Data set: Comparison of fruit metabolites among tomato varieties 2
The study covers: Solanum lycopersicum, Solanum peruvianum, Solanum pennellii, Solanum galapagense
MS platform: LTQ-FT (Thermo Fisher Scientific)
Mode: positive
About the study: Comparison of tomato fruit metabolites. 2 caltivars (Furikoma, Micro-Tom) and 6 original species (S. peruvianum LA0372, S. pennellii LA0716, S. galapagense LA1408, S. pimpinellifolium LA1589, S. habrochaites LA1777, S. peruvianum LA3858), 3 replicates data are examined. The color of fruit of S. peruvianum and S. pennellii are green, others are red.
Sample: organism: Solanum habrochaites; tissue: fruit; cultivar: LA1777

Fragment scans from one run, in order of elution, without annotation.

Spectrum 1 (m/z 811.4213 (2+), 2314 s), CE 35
736.9070,100.0; 680.2308,42.6; 1165.5079,13.4; 788.3109,11.2; 680.9259,9.9; 1164.6453,9.7; 722.8077,8.5; 666.2274,7.6; 793.5790,7.4; 1222.5115,6.3

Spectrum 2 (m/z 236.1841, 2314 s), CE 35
86.0669,100.0; 87.0855,59.0

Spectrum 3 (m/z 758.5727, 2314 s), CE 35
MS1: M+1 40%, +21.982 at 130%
502.2978,100.0; 496.3328,60.7; 740.4620,45.6; 478.3932,35.0; 406.3477,30.8; 263.0345,29.5; 341.0365,26.9; 600.2112,20.7; 503.1212,20.4; 738.1579,19.1

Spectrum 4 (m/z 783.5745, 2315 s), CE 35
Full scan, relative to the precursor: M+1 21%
520.4080,100.0; 503.5398,71.9; 502.2603,47.4; 549.0805,24.9; 600.7731,15.6; 521.3570,14.4; 579.1055,13.6; 737.0493,13.3; 599.9357,12.4; 451.1567,9.1

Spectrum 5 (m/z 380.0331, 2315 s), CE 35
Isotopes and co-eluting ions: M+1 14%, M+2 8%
311.9365,100.0

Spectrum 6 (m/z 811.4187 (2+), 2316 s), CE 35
736.9136,100.0; 680.3759,51.8; 788.4545,20.4; 722.9250,13.8; 1165.5088,12.4; 793.6332,10.3; 666.2214,8.4; 1164.7119,7.0; 1222.5867,6.2; 1166.4430,5.8

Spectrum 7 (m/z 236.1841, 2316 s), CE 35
86.0953,100.0; 87.0806,57.5

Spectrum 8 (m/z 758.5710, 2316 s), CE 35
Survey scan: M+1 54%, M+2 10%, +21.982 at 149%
478.5047,100.0; 496.4174,80.4; 502.2644,70.6; 573.3359,47.4; 740.3860,47.3; 570.4503,24.5; 533.1715,20.4; 583.6257,17.3; 452.8929,16.4; 618.3013,10.8

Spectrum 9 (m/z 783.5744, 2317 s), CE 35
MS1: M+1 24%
502.3865,100.0; 503.3512,39.8; 553.4931,39.1; 599.3234,38.7; 521.3962,26.2; 519.7817,25.4; 505.4324,19.3; 555.5994,18.5; 520.5289,16.4; 469.2260,15.8

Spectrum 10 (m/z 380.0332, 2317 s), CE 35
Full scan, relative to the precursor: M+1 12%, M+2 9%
311.9446,100.0

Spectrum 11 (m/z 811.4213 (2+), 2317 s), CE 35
737.0922,100.0; 736.4838,46.5; 680.5754,45.3; 679.9717,27.8; 1165.5231,21.9; 788.3572,19.8; 666.2350,15.4; 722.7427,13.2; 793.5835,12.5; 1164.5020,9.6

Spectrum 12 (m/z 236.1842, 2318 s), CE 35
86.0725,100.0; 87.0975,54.5

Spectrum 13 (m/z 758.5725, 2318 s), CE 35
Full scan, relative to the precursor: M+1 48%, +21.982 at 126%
502.2827,100.0; 740.3231,49.7; 573.2797,47.0; 496.2001,43.8; 455.3399,23.8; 533.1763,20.9; 617.4598,20.4; 478.4456,17.0; 649.9056,16.2; 525.7885,15.6

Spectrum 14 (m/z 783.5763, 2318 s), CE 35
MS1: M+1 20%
502.4323,100.0; 521.3643,36.9; 736.6567,35.0; 503.4322,33.1; 501.8253,20.3; 670.2791,19.1; 520.0886,15.1; 687.0567,11.7; 597.6125,10.5; 761.5736,10.4

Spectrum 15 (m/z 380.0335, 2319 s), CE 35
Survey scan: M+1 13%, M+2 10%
311.9422,100.0

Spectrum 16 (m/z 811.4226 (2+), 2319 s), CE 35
736.7319,100.0; 680.2300,44.8; 737.4553,33.8; 788.4994,22.2; 680.9901,18.2; 1165.5273,18.1; 722.9507,16.4; 793.8339,11.5; 666.2165,11.2; 1222.5598,10.7

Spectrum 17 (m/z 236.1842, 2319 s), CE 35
86.1163,100.0; 87.1134,58.9

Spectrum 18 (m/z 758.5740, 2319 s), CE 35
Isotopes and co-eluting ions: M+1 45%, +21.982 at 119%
573.5317,100.0; 496.4028,94.6; 502.2897,67.6; 740.6984,59.3; 505.0865,39.4; 311.2814,37.4; 354.2198,25.2; 453.1923,23.5; 624.5796,23.2; 478.3750,19.5

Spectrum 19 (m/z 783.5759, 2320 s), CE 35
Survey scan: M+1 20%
502.4227,100.0; 503.3354,54.6; 553.2103,47.5; 504.6814,45.5; 520.4852,42.2; 295.3220,17.0; 717.8597,16.4; 505.5374,14.4; 355.1769,13.2; 289.3218,12.4

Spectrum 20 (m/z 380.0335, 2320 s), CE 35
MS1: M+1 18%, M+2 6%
311.9724,100.0

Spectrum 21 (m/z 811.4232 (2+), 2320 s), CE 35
736.7696,100.0; 680.3820,63.3; 737.4946,34.6; 788.4388,22.9; 1165.5269,18.0; 666.3898,15.9; 722.9449,14.6; 793.6492,9.4; 1164.5712,9.0; 1222.5312,6.6

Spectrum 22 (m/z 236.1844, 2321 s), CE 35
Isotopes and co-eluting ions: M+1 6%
86.0875,100.0; 87.0890,61.9

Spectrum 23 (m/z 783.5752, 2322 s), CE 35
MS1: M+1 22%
503.3237,100.0; 502.3413,86.1; 521.4357,30.7; 520.4174,26.7; 504.0895,23.4; 600.6194,20.6; 583.3595,19.1; 774.3071,17.5; 575.1690,16.6; 598.6779,16.6

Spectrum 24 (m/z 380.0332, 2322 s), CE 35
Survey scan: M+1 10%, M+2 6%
311.9621,100.0

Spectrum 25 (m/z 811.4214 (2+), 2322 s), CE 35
736.7546,100.0; 680.6076,46.0; 737.5013,33.6; 788.4995,28.3; 680.0003,22.4; 1165.5601,18.9; 666.4465,17.9; 722.9771,17.5; 1164.6492,10.0; 728.2861,8.8

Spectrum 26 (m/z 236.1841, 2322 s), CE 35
86.1047,100.0; 87.2102,62.6

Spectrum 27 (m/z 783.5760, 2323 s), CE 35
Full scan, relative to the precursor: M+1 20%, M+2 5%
502.3460,100.0; 503.3951,50.5; 520.7948,43.7; 549.4628,37.7; 600.4841,37.0; 553.5617,32.9; 743.3597,19.9; 343.3177,17.3; 495.6841,12.3; 703.9168,11.4

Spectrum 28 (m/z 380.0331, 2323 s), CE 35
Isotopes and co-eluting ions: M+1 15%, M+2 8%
311.9209,100.0

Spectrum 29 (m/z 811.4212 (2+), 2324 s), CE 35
736.9490,100.0; 680.5257,35.4; 788.4903,17.3; 722.9588,14.1; 679.9114,14.0; 1165.5339,13.0; 793.6598,8.9; 666.5381,8.6; 1164.4863,7.8; 1066.5011,6.1

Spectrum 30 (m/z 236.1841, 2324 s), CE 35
86.0740,100.0; 87.0714,51.8

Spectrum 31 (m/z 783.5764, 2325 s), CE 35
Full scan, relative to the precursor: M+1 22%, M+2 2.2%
503.4337,100.0; 502.3137,77.9; 765.6789,29.5; 520.2450,28.1; 679.5394,23.1; 693.5309,20.9; 600.3139,20.4; 585.3725,16.9; 575.4953,15.7; 521.2513,14.0

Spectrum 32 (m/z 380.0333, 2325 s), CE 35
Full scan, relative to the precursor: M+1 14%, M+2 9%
311.9547,100.0

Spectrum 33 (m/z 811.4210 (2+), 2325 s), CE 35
736.7526,100.0; 680.4057,61.1; 737.4835,25.2; 788.4694,21.7; 1165.5103,20.1; 666.2505,12.8; 723.0875,11.2; 1164.4955,8.6; 794.1302,8.1; 1222.6090,7.9

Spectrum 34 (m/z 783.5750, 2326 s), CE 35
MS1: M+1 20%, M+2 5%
502.2653,100.0; 520.4081,75.5; 521.4879,56.2; 428.3660,42.9; 752.0164,27.4; 503.3654,22.1; 686.5843,15.8; 661.5442,15.4; 748.2848,12.8; 504.3097,10.7

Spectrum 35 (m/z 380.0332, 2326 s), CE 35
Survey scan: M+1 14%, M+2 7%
311.9379,100.0

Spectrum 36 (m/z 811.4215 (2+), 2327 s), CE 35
737.0677,100.0; 680.2601,46.4; 788.3240,17.4; 1165.5267,15.4; 666.2120,15.1; 736.3969,14.8; 680.9572,14.0; 722.8217,13.3; 793.5921,9.6; 1164.6680,8.9

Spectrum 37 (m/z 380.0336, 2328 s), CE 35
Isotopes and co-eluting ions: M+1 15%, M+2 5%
311.8765,100.0

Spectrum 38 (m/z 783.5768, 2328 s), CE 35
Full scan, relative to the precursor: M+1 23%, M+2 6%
502.3524,100.0; 503.5323,70.3; 521.3452,44.8; 520.5081,35.3; 575.3647,17.8; 497.8160,17.5; 301.3349,14.1; 600.6511,11.6; 510.3706,9.0; 565.2037,8.3

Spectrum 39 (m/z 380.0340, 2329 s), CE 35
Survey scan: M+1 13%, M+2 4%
311.9149,100.0

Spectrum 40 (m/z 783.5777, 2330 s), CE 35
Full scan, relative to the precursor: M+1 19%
503.3214,100.0; 502.3511,56.8; 553.5908,26.2; 521.4337,21.5; 443.1568,18.6; 520.4407,18.1; 720.3780,10.0; 765.4094,9.2; 479.4580,9.1; 642.4907,8.8

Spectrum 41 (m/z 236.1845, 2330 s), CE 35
86.0657,100.0; 87.0908,57.1

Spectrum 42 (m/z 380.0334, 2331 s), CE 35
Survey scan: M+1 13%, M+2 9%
311.9395,100.0

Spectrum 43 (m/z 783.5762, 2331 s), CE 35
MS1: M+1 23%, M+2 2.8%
502.3970,100.0; 503.3661,64.2; 520.3910,59.0; 521.3287,53.9; 751.5055,25.0; 652.9879,21.1; 567.0404,18.4; 621.3613,14.8; 513.2834,14.1; 551.3284,12.6

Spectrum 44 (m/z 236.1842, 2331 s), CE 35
86.1131,100.0; 87.1022,61.4

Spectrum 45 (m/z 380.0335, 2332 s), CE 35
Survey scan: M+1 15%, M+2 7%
311.9069,100.0

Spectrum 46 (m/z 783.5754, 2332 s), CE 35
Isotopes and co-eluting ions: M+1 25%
520.3176,100.0; 502.4084,97.9; 503.4379,42.1; 599.6832,29.8; 521.3222,27.5; 765.1575,17.1; 539.1642,15.4; 500.6686,10.5; 477.2640,10.3; 478.3327,6.9

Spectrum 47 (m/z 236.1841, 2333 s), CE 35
86.0964,100.0; 87.1778,59.5

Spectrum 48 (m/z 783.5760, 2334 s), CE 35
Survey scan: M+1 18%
503.4958,100.0; 502.4170,73.8; 521.3224,39.2; 765.3819,24.1; 575.6284,19.3; 642.3495,17.0; 520.0880,12.4; 701.3864,12.1; 504.4583,11.9; 759.6546,9.2

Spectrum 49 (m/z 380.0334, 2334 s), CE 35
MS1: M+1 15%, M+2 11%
311.8980,100.0

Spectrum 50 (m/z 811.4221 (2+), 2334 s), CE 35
737.0356,100.0; 680.3898,62.4; 736.4263,26.0; 788.5071,24.1; 1165.5248,22.6; 723.0401,18.1; 666.4077,17.0; 793.6684,11.2; 1222.5173,9.7; 1164.5422,9.2

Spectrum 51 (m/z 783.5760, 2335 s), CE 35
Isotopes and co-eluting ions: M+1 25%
503.4233,100.0; 502.3486,46.9; 521.4637,35.2; 520.7834,31.5; 642.6652,7.9; 443.3351,6.4; 559.4144,5.8; 472.4123,5.8; 523.3978,5.7; 423.2811,4.7

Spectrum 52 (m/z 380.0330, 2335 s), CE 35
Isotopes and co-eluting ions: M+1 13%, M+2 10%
311.9183,100.0

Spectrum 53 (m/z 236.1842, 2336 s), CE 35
86.1063,100.0; 87.1083,60.8

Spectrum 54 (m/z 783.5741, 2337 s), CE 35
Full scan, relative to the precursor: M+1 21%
521.3413,100.0; 558.7194,43.9; 503.4922,36.1; 502.3109,30.9; 520.1834,30.0; 603.4587,17.5; 568.2673,17.2; 733.2082,9.1; 560.9536,9.0; 532.5366,8.6

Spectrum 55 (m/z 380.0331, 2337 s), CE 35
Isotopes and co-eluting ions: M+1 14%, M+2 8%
311.8811,100.0

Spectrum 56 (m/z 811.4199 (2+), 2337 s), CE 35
737.2126,100.0; 680.3568,53.0; 736.5949,38.6; 788.4536,31.2; 722.9826,18.6; 1165.6239,18.3; 1164.7251,13.3; 666.6011,10.9; 793.5222,10.9; 1222.5526,10.0

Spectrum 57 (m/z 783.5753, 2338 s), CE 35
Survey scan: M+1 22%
521.3256,100.0; 503.4037,72.7; 502.4915,44.7; 765.0562,36.2; 520.3718,34.8; 553.5838,25.4; 621.6534,21.2; 599.8802,20.4; 671.5151,18.8; 518.4670,16.9

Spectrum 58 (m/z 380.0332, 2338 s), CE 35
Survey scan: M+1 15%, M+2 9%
311.9731,100.0

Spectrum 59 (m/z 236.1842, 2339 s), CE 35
86.0832,100.0; 87.0993,57.4

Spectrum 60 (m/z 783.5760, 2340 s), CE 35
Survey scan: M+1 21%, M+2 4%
502.2422,100.0; 520.4559,93.8; 765.2270,89.0; 554.7862,68.4; 553.6964,53.6; 521.3733,48.7; 503.4321,42.4; 752.1199,30.1; 556.5081,27.4; 603.5660,26.0
